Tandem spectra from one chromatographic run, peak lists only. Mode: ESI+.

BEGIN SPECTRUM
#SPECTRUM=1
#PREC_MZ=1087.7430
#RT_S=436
1087.7388;0.576
1069.7258;0.183
957.6694;1.000
785.5850;0.027
784.5833;0.030
END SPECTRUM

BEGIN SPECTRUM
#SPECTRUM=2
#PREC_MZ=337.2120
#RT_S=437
337.2168;0.483
254.1519;0.031
81.0707;0.022
59.0628;1.000
END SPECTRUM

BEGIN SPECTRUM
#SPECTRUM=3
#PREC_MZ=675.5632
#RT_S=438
675.5670;1.000
577.5334;0.044
397.2981;0.082
59.0614;0.168
END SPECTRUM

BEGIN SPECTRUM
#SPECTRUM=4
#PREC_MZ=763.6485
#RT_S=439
761.1724;0.147
580.5386;0.025
511.3588;0.036
510.3571;0.021
185.0758;0.433
184.0728;1.000
125.0000;0.068
86.0976;0.026
END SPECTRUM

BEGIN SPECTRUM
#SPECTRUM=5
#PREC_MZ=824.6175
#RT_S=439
824.6229;1.000
806.6520;0.146
766.6156;0.014
683.5765;0.007
644.5982;0.046
626.5900;0.038
614.5897;0.007
264.2704;0.014
184.0735;0.127
END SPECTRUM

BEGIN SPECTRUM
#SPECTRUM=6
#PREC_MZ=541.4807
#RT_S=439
541.4800;0.039
524.4948;0.091
524.4101;0.039
523.4728;1.000
506.4615;0.025
343.3389;0.031
313.2738;0.625
285.2464;0.432
285.2310;0.155
END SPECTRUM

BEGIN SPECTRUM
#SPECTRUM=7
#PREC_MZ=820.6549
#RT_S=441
762.6013;1.000
679.5630;0.118
184.0732;0.151
END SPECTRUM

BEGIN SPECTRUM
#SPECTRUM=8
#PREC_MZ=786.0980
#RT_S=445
784.5977;0.024
784.5714;0.024
784.0851;0.023
768.6654;0.021
768.6381;0.020
768.6078;0.020
762.6102;0.023
751.5069;0.020
727.5146;0.042
726.5160;0.210
606.5923;0.037
603.5363;0.023
603.5037;0.021
602.5286;0.070
602.5053;0.048
601.5219;0.026
588.5534;0.023
580.5350;0.061
185.0779;0.020
184.0728;1.000
146.9836;0.036
124.9973;0.024
END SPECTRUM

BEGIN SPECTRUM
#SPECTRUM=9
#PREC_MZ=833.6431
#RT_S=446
833.6516;1.000
775.5999;0.007
774.5739;0.202
692.5687;0.006
650.5822;0.115
650.5214;0.012
605.5500;0.008
184.0726;0.031
END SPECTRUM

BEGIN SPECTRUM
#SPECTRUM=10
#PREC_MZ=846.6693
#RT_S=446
788.6188;1.000
705.5834;0.849
661.6151;0.037
184.0724;0.092
END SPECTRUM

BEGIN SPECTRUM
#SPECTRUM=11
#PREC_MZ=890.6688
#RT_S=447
890.6622;1.000
834.5997;0.453
832.5668;0.018
789.6355;0.024
789.6056;0.025
705.5757;0.012
184.0727;0.089
END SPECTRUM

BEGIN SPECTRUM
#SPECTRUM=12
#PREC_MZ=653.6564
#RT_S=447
653.6548;1.000
636.5329;0.018
618.6232;0.040
604.5527;0.070
566.5585;0.165
548.5526;0.025
548.5281;0.116
313.2747;0.019
264.2731;0.023
264.2594;0.029
88.1130;0.235
59.0616;0.036
END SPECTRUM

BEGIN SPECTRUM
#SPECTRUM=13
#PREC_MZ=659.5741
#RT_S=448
642.5181;0.463
624.5087;0.358
386.2762;0.222
385.2763;0.129
314.2772;0.842
313.2737;1.000
312.2394;0.139
311.2382;0.115
294.2349;0.059
293.2258;0.059
258.2518;0.021
227.1816;0.023
175.1505;0.021
END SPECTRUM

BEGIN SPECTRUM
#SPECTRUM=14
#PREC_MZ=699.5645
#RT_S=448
697.2407;0.138
682.5659;0.102
682.5327;0.102
667.5491;0.101
617.5214;0.146
601.5115;1.000
594.5426;0.127
579.5735;0.157
579.5414;0.843
548.5403;0.061
402.2957;0.052
348.2537;0.098
310.0492;0.092
309.0435;0.046
59.0623;0.614
END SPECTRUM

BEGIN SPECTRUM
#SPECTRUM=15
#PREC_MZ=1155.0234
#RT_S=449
1155.0387;0.746
821.6141;0.022
810.5806;0.047
589.5325;0.154
589.4807;0.122
588.5340;1.000
492.5150;0.025
END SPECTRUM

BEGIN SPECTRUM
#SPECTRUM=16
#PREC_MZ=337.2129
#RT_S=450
337.2141;0.654
279.0994;0.060
263.2350;0.042
254.1418;0.021
95.0869;0.029
59.0624;1.000
END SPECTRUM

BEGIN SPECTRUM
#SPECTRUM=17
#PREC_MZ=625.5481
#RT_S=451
615.5042;0.295
608.5574;0.073
608.3948;1.000
608.2336;0.073
590.5351;0.072
552.3357;0.370
548.4711;0.256
496.2948;0.066
496.2732;0.366
495.2773;0.044
408.3056;0.040
339.2859;0.073
328.2756;0.036
313.2412;0.035
157.0937;0.075
88.1173;0.028
59.0653;0.149
END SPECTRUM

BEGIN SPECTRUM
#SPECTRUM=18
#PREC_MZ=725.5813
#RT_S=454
665.4609;1.000
664.4532;0.168
663.4543;0.029
609.3984;0.234
608.3952;0.079
553.3333;0.116
552.3303;0.055
497.2722;0.055
496.2710;0.049
END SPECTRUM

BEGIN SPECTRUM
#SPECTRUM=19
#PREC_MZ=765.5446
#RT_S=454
763.1217;0.079
664.4582;1.000
663.4578;0.156
624.5101;0.259
608.3966;0.271
607.3969;0.111
580.5414;0.191
552.3339;0.157
551.3294;0.078
496.2735;0.084
495.2671;0.066
185.0755;0.042
184.0738;0.111
103.1315;0.111
103.0866;0.040
102.1283;0.900
101.1083;0.046
END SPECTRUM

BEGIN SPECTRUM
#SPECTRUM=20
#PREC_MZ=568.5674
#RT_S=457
568.5671;1.000
551.5344;0.047
550.5587;0.624
532.5464;0.044
302.3107;0.037
284.2982;0.153
266.2776;0.038
END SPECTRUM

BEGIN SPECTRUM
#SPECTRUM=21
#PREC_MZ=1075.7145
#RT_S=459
1075.7174;1.000
685.4356;0.891
413.2665;0.141
END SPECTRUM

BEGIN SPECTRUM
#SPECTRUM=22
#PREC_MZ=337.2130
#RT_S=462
337.2108;0.534
279.0970;0.021
263.2326;0.026
245.2207;0.032
59.0625;1.000
END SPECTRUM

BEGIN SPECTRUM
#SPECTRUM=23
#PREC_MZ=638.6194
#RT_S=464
621.5363;0.283
621.3145;0.102
620.5958;0.121
603.5269;1.000
602.5219;0.024
601.5266;0.027
365.2976;0.067
364.2927;0.074
363.2860;0.021
341.2956;0.087
340.2927;0.078
339.2830;0.086
338.2787;0.084
337.2731;0.042
315.2806;0.055
314.2762;0.098
313.2723;0.064
311.2931;0.021
264.2704;0.029
59.0625;0.034
END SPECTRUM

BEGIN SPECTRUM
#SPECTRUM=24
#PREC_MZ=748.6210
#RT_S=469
607.5667;1.000
184.0731;0.160
END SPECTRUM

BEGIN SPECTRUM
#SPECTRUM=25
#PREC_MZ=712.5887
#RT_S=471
712.5924;1.000
695.5665;0.208
695.4200;0.011
677.5437;0.113
653.4989;0.010
652.5405;0.033
537.4910;0.024
523.4703;0.033
501.3994;0.009
467.4029;0.010
467.3757;0.042
453.3487;0.030
439.3556;0.034
439.3391;0.041
413.3080;0.101
389.3067;0.026
367.3216;0.038
365.3040;0.021
339.2878;0.275
321.2648;0.014
321.2505;0.014
311.2391;0.016
295.2432;0.022
213.1628;0.016
187.1444;0.012
159.1194;0.009
157.1001;0.009
95.0904;0.012
END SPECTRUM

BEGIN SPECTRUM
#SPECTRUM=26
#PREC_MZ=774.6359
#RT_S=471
774.6270;1.000
633.5843;0.500
184.0729;0.119
END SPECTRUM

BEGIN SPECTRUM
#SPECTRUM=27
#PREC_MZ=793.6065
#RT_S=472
791.1569;0.034
791.0930;0.024
735.5644;0.040
734.6124;0.060
734.5422;0.023
689.4496;0.025
652.5366;1.000
651.5339;0.091
631.6304;0.043
615.6423;0.022
613.6113;0.084
610.6258;0.021
608.5585;0.022
265.2741;0.083
264.2690;0.132
197.0768;0.059
184.0729;0.042
END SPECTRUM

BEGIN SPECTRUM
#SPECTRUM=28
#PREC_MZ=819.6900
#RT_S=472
819.6880;1.000
817.0159;0.006
809.6353;0.006
802.6798;0.123
787.6768;0.007
763.6040;0.042
761.5859;0.062
760.6203;0.074
715.4773;0.006
640.6183;0.112
636.6608;0.006
636.6291;0.025
622.6111;0.049
606.6041;0.006
184.0745;0.058
END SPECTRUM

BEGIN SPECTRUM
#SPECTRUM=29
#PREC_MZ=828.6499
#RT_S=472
811.5095;0.046
810.6796;0.049
793.6177;0.210
785.5377;0.105
769.4737;1.000
687.5844;0.055
666.6387;0.233
648.6259;0.163
645.4841;0.813
630.6216;0.040
623.5060;0.069
197.0806;0.102
184.0715;0.132
END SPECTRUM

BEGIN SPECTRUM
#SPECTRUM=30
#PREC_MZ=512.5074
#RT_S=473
512.5035;1.000
495.4777;0.152
495.3991;0.038
495.2585;0.009
463.4555;0.023
463.4389;0.014
435.4514;0.009
327.2009;0.046
311.2932;0.034
294.1903;0.018
283.2694;0.035
283.2577;0.017
256.2716;0.012
256.2617;0.085
239.2353;0.013
228.2318;0.015
221.1922;0.013
177.1137;0.011
89.0578;0.006
END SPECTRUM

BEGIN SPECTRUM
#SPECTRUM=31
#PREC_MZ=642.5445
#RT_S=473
625.5767;0.034
625.5242;0.316
625.4821;0.022
624.6254;0.160
607.5781;0.103
607.5371;0.033
593.5539;0.022
578.5848;0.036
578.5746;0.022
578.5491;0.065
575.5570;0.022
575.5299;0.022
391.3841;0.024
385.2751;1.000
313.2686;0.042
311.2330;0.029
297.2898;0.021
293.2271;0.028
285.2965;0.035
280.2411;0.020
269.2253;0.047
240.2697;0.058
209.1350;0.024
147.1189;0.024
145.0979;0.027
74.0985;0.031
59.0642;0.031
END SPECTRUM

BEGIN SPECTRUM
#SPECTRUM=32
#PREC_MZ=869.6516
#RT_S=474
869.6614;1.000
851.6475;0.016
832.6802;0.018
811.6555;0.036
811.6132;0.090
810.6368;0.024
809.6478;0.204
809.5860;0.020
802.7653;0.016
793.6738;0.059
782.6309;0.023
782.5895;0.064
782.5574;0.016
684.6057;0.044
626.5919;0.031
591.4979;0.781
301.1421;0.470
184.0769;0.045
59.0630;0.018
END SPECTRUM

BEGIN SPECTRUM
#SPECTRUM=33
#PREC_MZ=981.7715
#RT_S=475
921.6447;0.029
836.7087;0.023
703.4065;0.039
591.4967;0.591
413.2673;1.000
330.1799;0.033
END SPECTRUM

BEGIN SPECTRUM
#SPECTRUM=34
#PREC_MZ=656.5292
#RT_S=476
639.6138;0.072
639.5832;0.085
639.5215;0.057
639.4378;0.250
638.6293;0.090
638.6044;0.118
621.5601;0.118
621.5261;0.481
621.4424;0.125
621.4169;0.420
591.3813;1.000
579.3506;0.120
579.3315;0.120
549.3109;0.093
509.4587;0.062
385.2771;0.056
383.2979;0.238
357.2946;0.061
357.2778;0.238
337.0693;0.143
327.0499;0.068
325.0416;0.055
309.0473;0.643
297.0096;0.070
281.0177;0.162
265.2530;0.117
252.9790;0.092
59.0628;0.112
END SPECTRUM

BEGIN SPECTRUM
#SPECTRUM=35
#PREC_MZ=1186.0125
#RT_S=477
1186.0211;0.420
617.5122;1.000
591.4976;0.319
END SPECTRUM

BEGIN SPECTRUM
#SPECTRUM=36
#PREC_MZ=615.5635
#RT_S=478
615.5651;0.712
598.5434;0.086
580.5276;1.000
579.5278;0.067
578.5142;0.034
370.3384;0.023
342.2991;0.090
341.2985;0.147
340.2938;0.124
339.2891;0.043
316.2854;0.077
315.2799;0.154
314.2773;0.173
313.2736;0.075
END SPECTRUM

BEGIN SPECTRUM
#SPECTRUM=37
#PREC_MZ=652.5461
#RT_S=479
652.5524;1.000
650.4639;0.006
635.5317;0.010
634.6160;0.007
617.5400;0.007
576.5562;0.006
575.5035;0.143
547.4712;0.231
409.3343;0.012
407.3161;0.195
381.3008;0.080
379.2847;0.245
355.2839;0.268
353.2715;0.022
263.2365;0.039
245.2249;0.011
59.0621;0.007
END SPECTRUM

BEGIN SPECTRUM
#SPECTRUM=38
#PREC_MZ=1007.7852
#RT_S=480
947.6082;0.025
934.6273;0.131
934.5904;0.044
933.6404;0.035
878.5660;0.078
878.5381;0.026
877.5557;0.037
617.5125;1.000
424.3296;0.024
413.2675;0.668
313.2014;0.021
312.2038;0.053
311.2013;0.066
256.1456;0.030
255.1370;0.048
220.1765;0.042
219.1740;0.053
END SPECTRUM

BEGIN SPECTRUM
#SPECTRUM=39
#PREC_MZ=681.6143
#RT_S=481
681.6108;0.070
664.4589;1.000
608.3959;0.257
607.3936;0.033
552.3325;0.151
551.3314;0.038
496.2695;0.113
495.2666;0.040
END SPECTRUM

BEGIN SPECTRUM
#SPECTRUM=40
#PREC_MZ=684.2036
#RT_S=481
684.2049;1.000
489.0602;0.012
475.0070;0.005
445.1191;0.006
429.0891;0.245
400.9869;0.018
355.0708;0.098
341.0182;0.140
295.1015;0.011
281.0515;0.025
266.9979;0.018
221.0848;0.038
207.0315;0.018
147.0654;0.010
END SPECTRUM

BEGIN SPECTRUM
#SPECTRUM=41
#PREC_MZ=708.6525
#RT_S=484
708.6482;1.000
691.6685;0.013
691.6301;0.045
691.5851;0.045
691.4860;0.035
691.4487;0.012
673.6439;0.084
667.2438;0.024
663.4518;0.435
659.6199;0.024
648.4721;0.021
631.6094;0.021
621.6097;0.014
620.4933;0.012
607.5147;0.021
607.3901;0.277
602.5674;0.016
593.5332;0.050
551.3307;0.122
495.2617;0.081
430.2470;0.052
429.2378;0.016
185.0770;0.015
184.0737;0.016
88.1129;0.241
59.0624;0.019
END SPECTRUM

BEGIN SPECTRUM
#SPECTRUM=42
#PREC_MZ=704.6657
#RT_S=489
704.6630;1.000
702.3608;0.017
688.5852;0.017
687.5989;0.025
687.5541;0.185
669.5693;0.033
628.6049;0.032
599.5029;0.458
575.4589;0.017
571.4842;0.030
433.3414;0.020
409.3430;0.089
407.3160;0.755
405.2983;0.038
379.2878;0.019
263.2359;0.037
261.2302;0.015
245.2245;0.034
184.0719;0.049
123.1164;0.018
59.0623;0.055
END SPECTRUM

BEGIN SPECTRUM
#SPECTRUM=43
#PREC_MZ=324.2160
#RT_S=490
324.2164;1.000
307.2798;0.170
307.2509;0.037
307.1908;0.049
307.1611;0.122
279.1638;0.464
205.0959;0.119
205.0797;0.040
149.0240;0.496
101.0549;0.028
86.0961;0.026
END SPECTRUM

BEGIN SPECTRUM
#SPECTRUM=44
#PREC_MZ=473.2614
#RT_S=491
415.2731;0.179
413.2737;1.000
413.2529;0.230
378.9106;0.171
301.1367;0.305
88.1194;0.055
59.0621;0.594
END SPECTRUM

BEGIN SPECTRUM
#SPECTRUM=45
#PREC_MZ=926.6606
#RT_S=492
926.6674;1.000
868.7026;0.013
868.6667;0.009
866.6427;0.140
628.4167;0.016
568.3868;0.009
508.3706;0.162
500.2874;0.013
448.3462;0.082
END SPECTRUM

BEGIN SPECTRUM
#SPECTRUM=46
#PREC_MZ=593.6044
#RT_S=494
575.5775;0.149
575.5355;0.128
561.5327;0.095
557.5807;0.042
543.5195;0.104
337.3510;0.065
327.3383;0.423
310.3079;1.000
309.3265;0.414
59.0632;0.058
END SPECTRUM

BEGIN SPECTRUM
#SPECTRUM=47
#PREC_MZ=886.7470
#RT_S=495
884.8503;0.042
883.8472;0.042
876.6196;0.042
864.6381;0.042
847.6627;0.055
828.6987;0.055
828.6531;0.112
828.5518;1.000
826.6885;0.109
826.6481;0.068
826.6035;0.114
826.4777;0.055
826.4474;0.046
810.6941;0.086
810.6550;0.122
804.5350;0.144
787.5478;0.053
785.5804;0.053
769.5292;0.066
769.4651;0.165
767.4626;0.053
701.6353;0.050
701.5382;0.107
645.5051;0.050
645.4826;0.113
631.5580;0.048
492.3764;0.063
59.0607;0.057
END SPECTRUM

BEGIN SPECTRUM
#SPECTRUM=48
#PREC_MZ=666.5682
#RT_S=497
666.5740;1.000
649.6256;0.017
649.5934;0.027
649.5616;0.022
648.6423;0.034
648.6138;0.016
631.5505;0.092
613.5851;0.018
610.3857;0.026
608.6047;0.027
606.4695;0.013
575.5091;0.145
561.4991;0.031
554.3402;0.030
551.5106;0.047
547.4775;0.014
534.5364;0.025
534.5173;0.015
407.3177;0.044
407.3020;0.020
393.3008;0.204
369.2996;0.133
341.3074;0.017
339.2829;0.016
311.2928;0.051
264.2650;0.024
263.2318;0.021
59.0616;0.023
END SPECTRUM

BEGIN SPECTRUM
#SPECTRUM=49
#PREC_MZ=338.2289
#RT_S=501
338.2265;1.000
321.3247;0.148
321.1845;0.070
303.3151;0.051
303.3026;0.051
279.1529;0.033
279.1010;0.033
211.1366;0.028
173.1331;0.051
149.0244;0.119
101.0632;0.020
88.1149;0.027
60.0834;0.254
60.0668;0.257
59.0630;0.966
END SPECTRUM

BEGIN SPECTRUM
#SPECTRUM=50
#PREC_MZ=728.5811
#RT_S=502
728.5886;1.000
711.6395;0.017
711.5577;0.017
693.6258;0.012
693.5890;0.033
687.4611;0.099
687.4277;0.050
668.5104;0.016
663.4221;0.008
647.5587;0.016
646.5568;0.158
646.5308;0.052
623.5404;0.015
623.5084;0.037
623.4938;0.015
551.5079;0.029
545.4490;0.011
455.3500;0.013
455.3174;0.086
383.3172;0.174
382.1050;0.021
339.3013;0.014
339.2715;0.009
311.2429;0.033
239.2471;0.007
157.0945;0.008
146.9804;0.008
133.0842;0.007
END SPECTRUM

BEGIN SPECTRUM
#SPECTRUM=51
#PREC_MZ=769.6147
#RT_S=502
752.5079;0.029
739.6298;0.057
739.6030;0.115
628.6167;0.053
628.5754;0.185
628.5385;1.000
496.3693;0.071
470.3875;0.092
342.3042;0.059
185.0750;0.057
184.0697;0.043
59.0632;0.151
END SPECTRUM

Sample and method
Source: Mus musculus
Sample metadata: method: positive mode; genotype: wild type; material: tibialis anterior skeletal muscle
Data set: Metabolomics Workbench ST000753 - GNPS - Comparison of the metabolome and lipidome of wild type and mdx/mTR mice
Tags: Metabolomics Workbench, ST000753, MS analysis
